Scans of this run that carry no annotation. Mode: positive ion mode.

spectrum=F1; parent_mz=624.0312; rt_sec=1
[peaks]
- 331.9532 (21)
- 393.9707 (24)
- 455.9855 (28)
- 475.9938 (30)
- 477.9875 (52)
- 540.0043 (127)
- 541.0085 (20)
- 558.0145 (36)
- 622.0284 (999)
- 624.0307 (27)

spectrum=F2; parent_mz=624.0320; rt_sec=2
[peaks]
- 393.9719 (27)
- 413.9769 (24)
- 415.9721 (21)
- 455.9876 (32)
- 475.9914 (23)
- 477.9889 (55)
- 540.0026 (123)
- 558.0145 (50)
- 622.0286 (999)
- 624.0334 (23)

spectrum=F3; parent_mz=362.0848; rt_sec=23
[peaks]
- 97.0285 (85)
- 116.0719 (96)
- 123.0432 (80)
- 134.0644 (79)
- 136.0616 (999)
- 152.0632 (81)
- 169.0578 (102)
- 176.0663 (75)
- 182.0794 (80)
- 186.0786 (134)
- 189.0617 (116)
- 202.0917 (105)
- 227.0997 (78)
- 233.0910 (80)
- 267.1124 (82)
- 344.1315 (88)
- 344.1527 (93)
- 360.1346 (170)

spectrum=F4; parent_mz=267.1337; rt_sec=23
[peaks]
- 96.0436 (78)
- 110.0346 (25)
- 110.0727 (27)
- 119.0343 (113)
- 126.0898 (27)
- 130.0853 (116)
- 135.0278 (44)
- 136.0611 (999)
- 137.0454 (815)
- 138.0474 (46)
- 150.0547 (34)
- 152.0551 (122)
- 154.0850 (32)
- 172.0963 (37)
- 179.0456 (35)
- 180.1020 (29)
- 197.0562 (48)
- 267.1331 (278)

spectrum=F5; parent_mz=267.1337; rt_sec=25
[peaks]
- 96.0433 (59)
- 110.0354 (112)
- 110.0713 (87)
- 119.0351 (59)
- 121.0708 (60)
- 130.0846 (70)
- 135.0290 (70)
- 136.0611 (999)
- 137.0460 (632)
- 138.0176 (61)
- 149.0662 (58)
- 150.0533 (72)
- 152.0546 (185)
- 154.0893 (66)
- 176.0746 (59)
- 179.0434 (98)
- 191.0834 (63)
- 267.1345 (247)

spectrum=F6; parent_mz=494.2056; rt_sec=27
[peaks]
- 174.0947 (170)
- 199.1087 (334)
- 208.1056 (208)
- 213.1286 (244)
- 222.0440 (175)
- 229.0899 (162)
- 231.0827 (439)
- 259.1158 (173)
- 265.0659 (176)
- 266.0968 (214)
- 282.0305 (180)
- 311.1065 (178)
- 331.1837 (203)
- 363.1505 (176)
- 404.1800 (156)
- 477.1927 (184)
- 479.1618 (233)
- 494.2090 (999)

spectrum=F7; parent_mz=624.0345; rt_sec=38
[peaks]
- 393.9711 (28)
- 455.9874 (24)
- 475.9935 (29)
- 477.9881 (57)
- 540.0057 (130)
- 541.0099 (22)
- 558.0169 (46)
- 622.0288 (999)
- 624.0332 (28)

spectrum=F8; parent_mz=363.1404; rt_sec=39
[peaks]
- 102.0505 (159)
- 140.0700 (159)
- 142.0840 (180)
- 176.0694 (165)
- 180.0622 (148)
- 201.0839 (165)
- 205.0988 (145)
- 232.1141 (213)
- 233.0960 (163)
- 238.1197 (200)
- 249.0594 (155)
- 256.1262 (166)
- 260.1013 (525)
- 262.1104 (172)
- 278.1135 (481)
- 304.0912 (999)
- 305.1032 (176)
- 316.1253 (186)

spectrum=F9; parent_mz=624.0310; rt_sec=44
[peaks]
- 393.9711 (33)
- 455.9878 (26)
- 475.9931 (41)
- 477.9874 (42)
- 540.0045 (136)
- 558.0135 (53)
- 622.0279 (999)
- 624.0322 (31)

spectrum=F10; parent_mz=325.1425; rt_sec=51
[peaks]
- 98.9746 (176)
- 120.0547 (275)
- 130.0872 (151)
- 136.0689 (134)
- 138.0508 (137)
- 154.0498 (157)
- 155.0457 (226)
- 158.0608 (227)
- 166.0603 (999)
- 167.0616 (167)
- 172.0982 (194)
- 174.0069 (141)
- 174.0685 (135)
- 178.0920 (157)
- 206.0770 (132)
- 212.1021 (165)
- 213.1262 (151)
- 241.0375 (183)

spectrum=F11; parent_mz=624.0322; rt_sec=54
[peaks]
- 393.9695 (30)
- 413.9749 (23)
- 415.9688 (20)
- 455.9847 (25)
- 475.9908 (30)
- 477.9879 (48)
- 540.0055 (124)
- 541.0074 (30)
- 558.0153 (40)
- 622.0284 (999)
- 624.0326 (28)

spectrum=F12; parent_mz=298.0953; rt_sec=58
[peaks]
- 47.9345 (109)
- 110.0722 (125)
- 120.0824 (112)
- 120.0977 (94)
- 126.0513 (116)
- 134.0980 (105)
- 136.0612 (999)
- 191.1142 (163)
- 200.0675 (96)
- 204.0741 (146)
- 208.1485 (119)
- 214.0688 (111)
- 236.1316 (109)
- 239.1552 (94)
- 255.0412 (132)
- 266.0627 (94)
- 278.1444 (116)
- 282.0960 (95)

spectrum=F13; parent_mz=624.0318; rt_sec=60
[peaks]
- 393.9706 (28)
- 415.9719 (21)
- 455.9868 (25)
- 475.9929 (31)
- 477.9884 (47)
- 540.0047 (119)
- 558.0148 (47)
- 622.0279 (999)
- 624.0324 (24)

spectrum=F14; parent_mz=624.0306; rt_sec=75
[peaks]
- 393.9719 (24)
- 455.9869 (27)
- 475.9944 (24)
- 477.9867 (49)
- 540.0051 (137)
- 558.0165 (44)
- 622.0284 (999)
- 624.0331 (25)

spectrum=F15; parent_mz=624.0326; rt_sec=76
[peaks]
- 393.9708 (27)
- 413.9747 (25)
- 415.9716 (23)
- 455.9870 (22)
- 475.9935 (32)
- 477.9885 (48)
- 540.0049 (129)
- 541.0034 (22)
- 558.0162 (40)
- 622.0292 (999)
- 624.0316 (29)

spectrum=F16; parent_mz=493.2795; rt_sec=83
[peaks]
- 155.1174 (246)
- 197.0768 (140)
- 198.1581 (242)
- 199.1050 (214)
- 251.0705 (219)
- 265.0823 (175)
- 280.1352 (140)
- 281.0453 (123)
- 293.0452 (133)
- 293.0929 (148)
- 330.1252 (136)
- 379.1118 (133)
- 419.2015 (180)
- 464.2543 (155)
- 476.2542 (177)
- 477.2527 (130)
- 490.2228 (130)
- 493.2768 (999)

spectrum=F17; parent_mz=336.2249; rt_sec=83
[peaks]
- 107.0484 (250)
- 116.0708 (202)
- 136.9221 (165)
- 137.0805 (171)
- 159.0828 (158)
- 167.1166 (158)
- 173.0672 (178)
- 185.9698 (165)
- 191.0550 (158)
- 206.1184 (999)
- 207.9430 (149)
- 220.0781 (154)
- 231.1155 (198)
- 271.0573 (224)
- 275.0643 (158)
- 291.9934 (151)
- 319.1935 (195)
- 336.2257 (211)

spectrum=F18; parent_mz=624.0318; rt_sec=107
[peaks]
- 393.9693 (32)
- 455.9839 (24)
- 475.9919 (35)
- 477.9881 (46)
- 540.0049 (142)
- 558.0156 (31)
- 622.0284 (999)
- 624.0335 (27)

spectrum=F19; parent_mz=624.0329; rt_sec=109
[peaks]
- 393.9706 (30)
- 413.9747 (22)
- 415.9735 (20)
- 455.9845 (27)
- 475.9913 (30)
- 477.9890 (61)
- 540.0050 (131)
- 558.0161 (44)
- 622.0288 (999)
- 624.0329 (30)

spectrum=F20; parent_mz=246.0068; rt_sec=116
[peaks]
- 107.0440 (173)
- 134.0577 (233)
- 144.0446 (218)
- 146.0574 (145)
- 162.0536 (999)
- 163.0558 (310)
- 177.0019 (160)
- 184.0034 (156)
- 190.0178 (201)
- 192.0311 (255)
- 201.0048 (252)
- 202.0151 (447)
- 202.0502 (154)
- 208.0311 (285)
- 210.0448 (199)
- 218.0111 (231)
- 220.0231 (205)
- 246.0095 (231)

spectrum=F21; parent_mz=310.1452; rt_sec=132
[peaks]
- 100.0206 (179)
- 104.9998 (149)
- 110.0695 (138)
- 144.9643 (138)
- 146.0250 (999)
- 156.0763 (198)
- 159.0000 (138)
- 162.0910 (149)
- 169.0052 (164)
- 193.0104 (159)
- 199.0688 (187)
- 202.0757 (153)
- 219.7788 (170)
- 224.1643 (157)
- 228.9422 (155)
- 247.0508 (223)
- 292.1558 (145)
- 310.1446 (759)

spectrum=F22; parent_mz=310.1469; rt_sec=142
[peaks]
- 100.0226 (219)
- 130.9993 (127)
- 133.0835 (139)
- 141.0894 (89)
- 146.0262 (999)
- 148.0246 (150)
- 152.0802 (102)
- 156.1097 (89)
- 174.0252 (104)
- 176.0684 (323)
- 193.1143 (88)
- 195.9386 (85)
- 202.0900 (85)
- 228.0067 (95)
- 246.0134 (93)
- 262.1494 (117)
- 282.0258 (98)
- 310.1487 (614)

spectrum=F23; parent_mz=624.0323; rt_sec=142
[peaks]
- 331.9540 (20)
- 393.9691 (27)
- 413.9747 (26)
- 455.9881 (29)
- 475.9933 (24)
- 477.9887 (57)
- 540.0053 (125)
- 541.0075 (26)
- 558.0137 (46)
- 622.0282 (999)
- 624.0322 (32)

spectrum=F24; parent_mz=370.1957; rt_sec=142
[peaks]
- 110.0704 (333)
- 114.0694 (180)
- 156.0834 (146)
- 191.0386 (148)
- 209.1271 (139)
- 222.1125 (118)
- 241.0658 (130)
- 244.9626 (116)
- 255.1176 (120)
- 260.0718 (128)
- 296.0785 (123)
- 306.1750 (133)
- 309.1706 (153)
- 316.9929 (118)
- 324.1927 (891)
- 325.1828 (312)
- 326.2031 (130)
- 370.1948 (999)

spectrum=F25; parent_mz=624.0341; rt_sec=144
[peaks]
- 393.9702 (40)
- 415.9711 (24)
- 455.9884 (38)
- 475.9938 (32)
- 477.9888 (50)
- 540.0044 (134)
- 541.0048 (26)
- 558.0175 (47)
- 622.0286 (999)
- 624.0320 (28)

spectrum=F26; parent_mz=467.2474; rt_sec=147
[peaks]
- 100.0897 (75)
- 131.0503 (75)
- 148.0745 (66)
- 171.1481 (112)
- 191.1200 (68)
- 234.1178 (72)
- 240.1152 (69)
- 252.1717 (64)
- 263.1010 (64)
- 296.1519 (83)
- 320.1931 (75)
- 362.2066 (148)
- 379.2755 (82)
- 391.4248 (74)
- 423.2566 (80)
- 425.2527 (75)
- 449.2414 (100)
- 467.2478 (999)

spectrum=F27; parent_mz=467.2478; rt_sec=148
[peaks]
- 110.0768 (138)
- 110.0934 (99)
- 130.0510 (122)
- 179.1188 (97)
- 193.1319 (156)
- 239.0247 (102)
- 252.0721 (94)
- 252.1695 (110)
- 275.1735 (146)
- 318.2184 (130)
- 319.2143 (98)
- 362.2039 (330)
- 380.2263 (214)
- 381.2264 (138)
- 423.2474 (132)
- 424.1964 (101)
- 425.2376 (269)
- 467.2479 (999)

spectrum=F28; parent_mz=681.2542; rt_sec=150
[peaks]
- 116.0730 (112)
- 120.0651 (142)
- 140.1170 (111)
- 173.1285 (134)
- 204.1436 (103)
- 272.1179 (171)
- 284.0999 (118)
- 285.1240 (109)
- 311.0960 (171)
- 331.1693 (165)
- 351.0568 (122)
- 530.1509 (119)
- 535.6457 (105)
- 540.0027 (124)
- 570.0643 (122)
- 622.0277 (999)
- 623.0347 (177)
- 666.2228 (109)

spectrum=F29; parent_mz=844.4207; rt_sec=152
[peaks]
- 111.0415 (209)
- 144.1046 (247)
- 150.1122 (602)
- 159.0993 (999)
- 171.0649 (283)
- 189.0721 (255)
- 245.1215 (185)
- 272.1472 (476)
- 304.1734 (700)
- 305.1867 (206)
- 328.1520 (185)
- 433.1475 (188)
- 481.2259 (188)
- 578.1805 (247)
- 585.6845 (216)
- 768.9281 (185)
- 826.2953 (209)
- 844.4331 (559)

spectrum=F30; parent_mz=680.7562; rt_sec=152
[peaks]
- 104.0474 (151)
- 157.0588 (147)
- 254.1172 (174)
- 267.1614 (160)
- 314.1434 (181)
- 316.1325 (149)
- 435.0508 (141)
- 438.0978 (170)
- 476.5527 (143)
- 500.7968 (145)
- 509.1869 (154)
- 518.6842 (143)
- 578.2045 (143)
- 622.0253 (999)
- 623.0367 (185)
- 633.1858 (162)
- 659.2651 (151)
- 675.3322 (139)

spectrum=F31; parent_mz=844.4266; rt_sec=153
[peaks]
- 111.0438 (176)
- 138.0564 (179)
- 150.1108 (688)
- 159.1020 (568)
- 171.0619 (627)
- 171.0821 (274)
- 176.1279 (144)
- 189.0743 (343)
- 205.0879 (142)
- 272.1474 (423)
- 304.1751 (999)
- 305.1831 (252)
- 392.1556 (196)
- 492.2433 (347)
- 539.6559 (162)
- 641.3297 (169)
- 704.2557 (184)
- 844.4230 (612)

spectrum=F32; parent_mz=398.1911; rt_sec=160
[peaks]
- 110.0721 (209)
- 113.9642 (165)
- 115.9586 (302)
- 156.0725 (208)
- 256.1488 (156)
- 261.0261 (160)
- 269.9304 (178)
- 291.0873 (188)
- 316.1608 (254)
- 319.1734 (160)
- 333.9480 (216)
- 334.1793 (302)
- 337.1751 (221)
- 352.1850 (999)
- 353.1877 (248)
- 381.2425 (170)
- 382.1431 (171)
- 398.1897 (608)

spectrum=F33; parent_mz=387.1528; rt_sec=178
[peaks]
- 168.0804 (40)
- 171.0570 (42)
- 178.0974 (39)
- 187.1443 (42)
- 234.0972 (39)
- 239.1180 (38)
- 240.0649 (42)
- 257.0905 (204)
- 267.0801 (37)
- 269.0486 (46)
- 285.0873 (85)
- 301.1218 (78)
- 313.0790 (47)
- 320.0121 (45)
- 343.1311 (193)
- 344.1368 (46)
- 369.1444 (80)
- 387.1553 (999)

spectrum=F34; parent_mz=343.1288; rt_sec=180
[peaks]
- 121.0660 (36)
- 130.0816 (29)
- 136.0373 (45)
- 138.0623 (32)
- 147.0409 (28)
- 166.0526 (38)
- 171.0555 (29)
- 172.0932 (28)
- 196.0326 (33)
- 213.0667 (143)
- 219.0670 (29)
- 223.0450 (31)
- 234.1056 (29)
- 269.0546 (71)
- 289.7840 (30)
- 325.1170 (121)
- 326.1170 (30)
- 343.1288 (999)

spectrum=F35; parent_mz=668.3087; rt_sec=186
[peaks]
- 127.0374 (169)
- 146.0816 (329)
- 181.0552 (154)
- 198.0739 (182)
- 201.0925 (196)
- 216.1064 (157)
- 237.1333 (157)
- 241.1184 (351)
- 242.1210 (207)
- 247.1212 (149)
- 348.1595 (163)
- 350.1625 (155)
- 352.1690 (162)
- 419.1690 (151)
- 476.2122 (348)
- 593.2272 (154)
- 622.0281 (999)
- 623.0430 (213)

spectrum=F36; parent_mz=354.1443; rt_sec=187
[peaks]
- 105.0662 (299)
- 124.0744 (325)
- 130.0631 (748)
- 130.0902 (418)
- 134.0558 (386)
- 136.0765 (280)
- 140.0782 (357)
- 150.0527 (629)
- 152.0708 (999)
- 162.0836 (288)
- 163.0885 (468)
- 164.0738 (307)
- 181.0981 (394)
- 225.0873 (367)
- 249.0999 (280)
- 263.1125 (346)
- 263.1482 (304)
- 281.1327 (396)

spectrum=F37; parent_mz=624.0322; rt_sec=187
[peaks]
- 393.9701 (26)
- 413.9770 (20)
- 455.9863 (22)
- 475.9951 (29)
- 477.9889 (49)
- 540.0060 (107)
- 558.0153 (41)
- 622.0286 (999)
- 624.0323 (26)

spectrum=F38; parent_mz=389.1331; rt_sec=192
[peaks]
- 129.0991 (209)
- 136.0418 (177)
- 136.0696 (198)
- 150.0515 (440)
- 151.0439 (175)
- 157.1025 (207)
- 164.0341 (803)
- 166.0753 (206)
- 178.0490 (248)
- 208.0632 (194)
- 218.1239 (169)
- 224.0554 (999)
- 232.0923 (198)
- 257.1104 (175)
- 271.9385 (192)
- 294.1147 (167)
- 330.1438 (165)
- 387.1519 (465)

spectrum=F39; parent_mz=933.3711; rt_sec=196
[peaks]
- 311.1819 (999)
- 312.1832 (143)
- 333.1730 (111)
- 367.1161 (79)
- 468.1832 (119)
- 494.1387 (77)
- 578.2048 (84)
- 582.2365 (77)
- 589.2432 (141)
- 642.7119 (93)
- 642.8784 (78)
- 652.1664 (85)
- 661.2941 (87)
- 710.4863 (86)
- 807.2363 (82)
- 889.7117 (75)
- 924.3065 (79)
- 933.3806 (392)

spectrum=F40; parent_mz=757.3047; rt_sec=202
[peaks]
- 151.0849 (362)
- 152.0492 (401)
- 207.0620 (398)
- 256.1593 (431)
- 282.1792 (532)
- 300.1918 (966)
- 343.1434 (353)
- 370.1819 (317)
- 388.2032 (604)
- 498.2047 (456)
- 515.2272 (340)
- 540.2709 (328)
- 602.2255 (999)
- 620.2422 (607)
- 621.2504 (328)
- 729.3464 (601)
- 750.3210 (523)
- 750.8092 (476)

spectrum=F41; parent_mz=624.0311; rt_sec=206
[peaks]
- 393.9700 (24)
- 455.9842 (25)
- 475.9936 (25)
- 477.9868 (50)
- 540.0045 (120)
- 558.0144 (45)
- 622.0285 (999)
- 624.0315 (33)

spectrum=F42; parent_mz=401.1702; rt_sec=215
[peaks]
- 112.1086 (121)
- 115.9081 (82)
- 115.9638 (99)
- 133.0492 (86)
- 156.0774 (161)
- 171.1013 (120)
- 190.0223 (87)
- 269.0549 (118)
- 271.1084 (224)
- 299.0980 (110)
- 299.1276 (95)
- 301.1183 (220)
- 312.1360 (108)
- 343.1287 (248)
- 371.9887 (97)
- 382.1737 (108)
- 383.1592 (90)
- 401.1687 (999)

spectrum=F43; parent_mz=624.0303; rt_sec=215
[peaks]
- 393.9691 (32)
- 413.9775 (22)
- 415.9724 (20)
- 475.9947 (28)
- 477.9885 (45)
- 540.0062 (128)
- 541.0044 (23)
- 558.0157 (41)
- 622.0287 (999)
- 624.0347 (28)

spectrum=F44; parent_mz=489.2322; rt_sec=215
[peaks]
- 110.0728 (125)
- 113.0707 (144)
- 130.0920 (125)
- 157.1310 (180)
- 213.1303 (129)
- 219.0652 (149)
- 221.0744 (129)
- 221.1207 (132)
- 244.1288 (128)
- 255.1074 (132)
- 297.1108 (242)
- 298.0409 (125)
- 298.1181 (142)
- 331.1307 (151)
- 366.1717 (209)
- 438.2081 (135)
- 471.2247 (174)
- 489.2310 (999)

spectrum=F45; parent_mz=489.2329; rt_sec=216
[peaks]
- 173.1313 (158)
- 191.0739 (222)
- 206.0592 (156)
- 215.1019 (161)
- 255.0994 (210)
- 297.1116 (287)
- 323.1684 (156)
- 354.1783 (168)
- 363.7057 (182)
- 366.1774 (166)
- 394.1541 (207)
- 409.1775 (212)
- 425.2179 (202)
- 471.2202 (195)
- 472.2122 (169)
- 472.2262 (186)
- 487.2437 (183)
- 489.2329 (999)

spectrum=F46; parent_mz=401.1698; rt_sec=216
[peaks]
- 110.0723 (207)
- 115.9590 (227)
- 129.0757 (186)
- 136.0833 (317)
- 151.0709 (227)
- 152.0313 (195)
- 156.0789 (351)
- 192.0683 (195)
- 225.0962 (195)
- 260.0950 (199)
- 269.9272 (225)
- 279.1153 (207)
- 286.1024 (223)
- 290.0551 (190)
- 299.1000 (195)
- 339.1262 (186)
- 343.1283 (278)
- 401.1680 (999)

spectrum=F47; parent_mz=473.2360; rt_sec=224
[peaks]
- 110.0702 (270)
- 132.0447 (170)
- 133.0619 (162)
- 148.1108 (188)
- 197.1272 (170)
- 213.1277 (170)
- 255.0995 (376)
- 257.0923 (161)
- 267.0605 (155)
- 288.1565 (168)
- 297.1122 (373)
- 359.1764 (180)
- 367.2031 (188)
- 368.1827 (212)
- 396.1690 (240)
- 410.2063 (395)
- 438.1980 (155)
- 473.2374 (999)

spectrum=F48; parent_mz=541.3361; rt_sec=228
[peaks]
- 100.0764 (473)
- 110.0723 (242)
- 159.0880 (213)
- 179.0735 (213)
- 206.1145 (543)
- 207.1134 (211)
- 260.0881 (244)
- 277.1919 (284)
- 294.1367 (249)
- 324.1625 (231)
- 338.1013 (231)
- 348.1634 (209)
- 353.2418 (218)
- 365.0809 (319)
- 376.2770 (222)
- 436.1434 (255)
- 524.2917 (363)
- 541.3377 (999)

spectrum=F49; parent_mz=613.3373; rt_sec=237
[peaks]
- 100.0466 (64)
- 179.0779 (55)
- 213.1221 (122)
- 221.0732 (57)
- 235.0746 (69)
- 243.1296 (56)
- 271.1020 (69)
- 297.1216 (60)
- 322.1554 (65)
- 323.1014 (63)
- 357.1163 (87)
- 481.1955 (57)
- 522.1912 (63)
- 523.2296 (57)
- 556.3346 (54)
- 602.3353 (53)
- 611.3140 (62)
- 613.3365 (999)

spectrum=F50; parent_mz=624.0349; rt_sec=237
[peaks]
- 393.9701 (30)
- 413.9744 (21)
- 455.9867 (24)
- 475.9897 (22)
- 477.9872 (46)
- 540.0046 (112)
- 558.0145 (39)
- 622.0283 (999)
- 624.0332 (23)

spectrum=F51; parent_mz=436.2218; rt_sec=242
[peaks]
- 111.0762 (298)
- 145.0269 (232)
- 146.0350 (229)
- 157.1060 (225)
- 263.0765 (215)
- 265.0879 (298)
- 266.0899 (275)
- 289.0729 (203)
- 290.0788 (206)
- 291.0649 (505)
- 305.1259 (199)
- 326.0644 (215)
- 347.1296 (286)
- 348.1241 (999)
- 349.1231 (384)
- 419.1975 (322)
- 420.2021 (189)
- 436.2202 (441)

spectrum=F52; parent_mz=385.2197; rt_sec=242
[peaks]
- 130.0611 (276)
- 133.1020 (245)
- 136.0898 (338)
- 149.0934 (305)
- 166.0853 (287)
- 195.1094 (243)
- 215.1478 (287)
- 221.0977 (248)
- 282.1009 (243)
- 290.0957 (292)
- 295.1983 (245)
- 297.1139 (369)
- 303.1309 (274)
- 313.1901 (266)
- 333.1572 (266)
- 347.1824 (361)
- 383.2029 (245)
- 385.2182 (999)

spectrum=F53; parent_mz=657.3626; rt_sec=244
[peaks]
- 129.1033 (169)
- 140.0760 (125)
- 169.0908 (113)
- 226.1176 (137)
- 239.1479 (126)
- 286.1164 (133)
- 298.1388 (120)
- 323.1350 (134)
- 325.1559 (126)
- 327.0988 (137)
- 331.1164 (217)
- 355.1646 (116)
- 494.2670 (118)
- 517.2284 (131)
- 600.2527 (111)
- 609.1937 (115)
- 616.7183 (131)
- 657.3625 (999)

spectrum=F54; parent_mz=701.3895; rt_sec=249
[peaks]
- 147.0422 (214)
- 164.0691 (227)
- 177.0536 (220)
- 185.0887 (209)
- 208.0937 (234)
- 229.1527 (225)
- 368.1866 (198)
- 386.1545 (200)
- 406.1451 (216)
- 477.6819 (216)
- 508.1591 (236)
- 519.1467 (211)
- 527.1401 (200)
- 594.2554 (198)
- 617.2738 (239)
- 686.2723 (227)
- 699.3013 (207)
- 701.3888 (999)

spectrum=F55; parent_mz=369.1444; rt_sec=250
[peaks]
- 103.0543 (120)
- 109.0613 (143)
- 110.0699 (129)
- 130.0611 (131)
- 145.1059 (182)
- 146.0568 (135)
- 148.1096 (166)
- 166.0836 (310)
- 183.1150 (129)
- 189.0660 (125)
- 197.1283 (173)
- 205.0747 (149)
- 239.0828 (170)
- 239.1197 (189)
- 260.1363 (125)
- 295.0693 (138)
- 324.1698 (136)
- 369.1434 (999)

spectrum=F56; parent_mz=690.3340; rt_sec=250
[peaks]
- 110.0690 (97)
- 171.0720 (95)
- 213.1225 (999)
- 257.1883 (98)
- 259.0905 (106)
- 266.1108 (99)
- 283.1651 (98)
- 301.1197 (140)
- 326.1652 (100)
- 326.1987 (143)
- 329.1158 (317)
- 347.1283 (157)
- 460.2047 (140)
- 471.2630 (96)
- 506.1316 (98)
- 584.2447 (115)
- 647.2245 (110)
- 650.2213 (106)

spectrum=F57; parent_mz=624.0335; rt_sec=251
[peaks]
- 393.9703 (27)
- 415.9713 (30)
- 455.9882 (30)
- 475.9910 (32)
- 477.9896 (64)
- 540.0046 (141)
- 558.0157 (53)
- 622.0289 (999)
- 624.0330 (28)

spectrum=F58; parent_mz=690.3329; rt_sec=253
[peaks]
- 116.0686 (111)
- 136.0689 (89)
- 200.0863 (95)
- 213.1225 (999)
- 214.1241 (123)
- 231.0936 (92)
- 232.0923 (88)
- 283.1313 (95)
- 301.1182 (201)
- 329.1160 (92)
- 343.1631 (98)
- 347.1288 (229)
- 396.1874 (96)
- 401.2108 (95)
- 442.1938 (120)
- 443.1582 (92)
- 487.1907 (90)
- 579.4591 (101)

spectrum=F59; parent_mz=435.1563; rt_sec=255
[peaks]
- 110.0669 (60)
- 141.0683 (42)
- 157.0600 (60)
- 164.0770 (49)
- 244.0262 (44)
- 246.0588 (50)
- 280.0723 (52)
- 282.1544 (62)
- 285.0849 (74)
- 305.0926 (176)
- 306.0989 (49)
- 328.0899 (41)
- 345.2587 (48)
- 403.1788 (44)
- 417.1362 (115)
- 417.1679 (87)
- 433.2116 (47)
- 435.1546 (999)

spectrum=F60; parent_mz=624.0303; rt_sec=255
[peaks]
- 393.9724 (31)
- 413.9767 (27)
- 455.9883 (28)
- 475.9906 (25)
- 477.9885 (52)
- 540.0059 (128)
- 558.0149 (49)
- 622.0291 (999)
- 624.0367 (40)

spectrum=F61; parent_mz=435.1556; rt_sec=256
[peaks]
- 107.0483 (81)
- 201.0780 (66)
- 211.0933 (62)
- 226.0864 (82)
- 265.0973 (66)
- 292.0743 (64)
- 293.1513 (61)
- 301.1143 (72)
- 305.0934 (217)
- 333.0901 (75)
- 361.0825 (95)
- 379.1239 (63)
- 392.1419 (78)
- 393.2857 (65)
- 407.1006 (64)
- 418.1841 (86)
- 433.2237 (69)
- 435.1546 (999)

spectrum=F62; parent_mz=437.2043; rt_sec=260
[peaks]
- 120.0781 (142)
- 124.0427 (153)
- 139.0380 (161)
- 175.1162 (186)
- 180.1005 (324)
- 239.1406 (145)
- 294.1215 (141)
- 305.0909 (139)
- 373.0948 (144)
- 402.1843 (142)
- 402.2681 (136)
- 419.1957 (141)
- 419.2676 (131)
- 423.1944 (130)
- 435.1537 (563)
- 435.2296 (164)
- 435.2686 (139)
- 437.2021 (999)

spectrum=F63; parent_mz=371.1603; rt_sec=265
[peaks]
- 121.0806 (98)
- 135.0794 (85)
- 158.0604 (85)
- 159.1206 (98)
- 170.0564 (90)
- 173.1339 (85)
- 180.0988 (88)
- 187.0754 (77)
- 206.1163 (101)
- 217.0963 (86)
- 241.0992 (110)
- 263.0731 (80)
- 269.0887 (90)
- 271.9258 (99)
- 276.1128 (99)
- 299.6728 (83)
- 353.1442 (145)
- 371.1606 (999)

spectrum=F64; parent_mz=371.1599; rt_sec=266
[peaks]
- 102.0606 (39)
- 194.1154 (43)
- 197.1314 (54)
- 201.0333 (39)
- 222.1193 (39)
- 228.9785 (39)
- 238.1577 (57)
- 241.0951 (217)
- 247.9317 (49)
- 251.0831 (63)
- 259.9692 (51)
- 271.0793 (43)
- 297.0869 (116)
- 308.0111 (41)
- 353.0781 (55)
- 353.1546 (98)
- 369.2949 (42)
- 371.1585 (999)

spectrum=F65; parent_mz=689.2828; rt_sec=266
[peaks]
- 110.0695 (171)
- 120.0793 (173)
- 137.0573 (171)
- 198.1064 (183)
- 213.1192 (266)
- 243.1077 (190)
- 299.1410 (176)
- 343.1628 (509)
- 344.1718 (894)
- 345.1758 (214)
- 383.1956 (183)
- 392.1889 (181)
- 469.2585 (228)
- 470.2634 (186)
- 564.2031 (205)
- 565.2949 (204)
- 591.3223 (191)
- 689.2823 (999)

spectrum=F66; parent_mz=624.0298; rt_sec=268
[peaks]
- 393.9709 (36)
- 413.9764 (23)
- 415.9723 (23)
- 455.9837 (33)
- 475.9940 (36)
- 477.9892 (40)
- 540.0035 (136)
- 558.0137 (46)
- 622.0278 (999)
- 624.0347 (25)

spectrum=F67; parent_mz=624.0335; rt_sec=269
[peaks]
- 331.9546 (20)
- 393.9670 (31)
- 413.9777 (22)
- 455.9877 (41)
- 475.9924 (24)
- 477.9894 (49)
- 540.0057 (140)
- 541.0051 (23)
- 558.0151 (45)
- 622.0284 (999)
- 624.0345 (24)

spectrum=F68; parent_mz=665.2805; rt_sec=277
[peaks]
- 140.0671 (242)
- 193.0509 (208)
- 204.0651 (327)
- 285.1231 (281)
- 294.2128 (205)
- 295.0960 (317)
- 296.1044 (201)
- 303.1325 (472)
- 311.0905 (250)
- 313.1168 (390)
- 314.1247 (210)
- 345.1406 (269)
- 474.1587 (506)
- 475.1705 (596)
- 476.1760 (296)
- 615.2497 (735)
- 616.2510 (318)
- 622.0334 (999)

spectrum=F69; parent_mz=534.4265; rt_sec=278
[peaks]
- 143.1155 (253)
- 156.0811 (229)
- 180.0927 (186)
- 206.1247 (186)
- 252.1984 (174)
- 265.1191 (182)
- 335.2236 (204)
- 386.1734 (234)
- 393.1564 (210)
- 396.1797 (186)
- 396.2273 (180)
- 453.1686 (191)
- 516.3995 (240)
- 517.2936 (234)
- 517.4015 (330)
- 518.4100 (277)
- 532.2593 (251)
- 534.4236 (999)

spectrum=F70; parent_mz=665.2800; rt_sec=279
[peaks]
- 113.0743 (230)
- 155.1205 (284)
- 174.0520 (199)
- 204.0620 (299)
- 259.0986 (264)
- 285.1227 (251)
- 301.1174 (267)
- 302.1429 (236)
- 313.1158 (397)
- 319.1274 (351)
- 320.1935 (366)
- 416.1620 (306)
- 474.1642 (501)
- 475.1678 (414)
- 616.2424 (243)
- 622.0281 (999)
- 647.2559 (258)
- 663.2993 (266)

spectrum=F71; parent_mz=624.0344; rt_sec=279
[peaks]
- 393.9715 (33)
- 415.9709 (24)
- 455.9851 (29)
- 475.9929 (36)
- 477.9888 (51)
- 540.0037 (134)
- 541.0078 (28)
- 558.0146 (30)
- 622.0287 (999)
- 624.0266 (27)

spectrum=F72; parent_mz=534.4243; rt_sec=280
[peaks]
- 120.0826 (188)
- 121.0638 (196)
- 166.0892 (158)
- 175.0771 (192)
- 231.1339 (156)
- 240.1629 (183)
- 297.0534 (211)
- 352.6809 (165)
- 371.1513 (192)
- 419.2484 (200)
- 435.2368 (171)
- 450.2986 (207)
- 460.3357 (188)
- 461.1815 (163)
- 462.2164 (186)
- 517.3988 (217)
- 532.3099 (200)
- 534.4205 (999)

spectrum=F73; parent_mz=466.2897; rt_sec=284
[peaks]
- 107.0491 (218)
- 110.0693 (725)
- 156.0765 (999)
- 157.1019 (199)
- 212.1254 (189)
- 235.1329 (208)
- 249.0226 (189)
- 251.1818 (260)
- 263.0937 (199)
- 285.1648 (222)
- 309.0791 (291)
- 332.0755 (210)
- 333.1754 (243)
- 343.1608 (287)
- 344.1700 (295)
- 393.2144 (197)
- 420.2066 (247)
- 466.2959 (575)

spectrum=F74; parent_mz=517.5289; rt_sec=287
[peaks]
- 110.0695 (255)
- 114.0621 (207)
- 129.1017 (744)
- 132.0778 (332)
- 159.0926 (999)
- 170.0584 (257)
- 186.1234 (328)
- 187.0710 (264)
- 187.1110 (202)
- 193.0935 (210)
- 195.1173 (202)
- 209.1348 (246)
- 223.1543 (232)
- 237.1340 (418)
- 329.1772 (298)
- 403.2060 (216)
- 471.2645 (207)
- 483.2604 (221)

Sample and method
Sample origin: Mus musculus
MS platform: maXis
Preparation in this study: Aqueous and organic extraction fractions; LC-MS on a Bruker maXis QTOF.
Extract: aqueous
Material: stool
Dataset: Mouse dataset
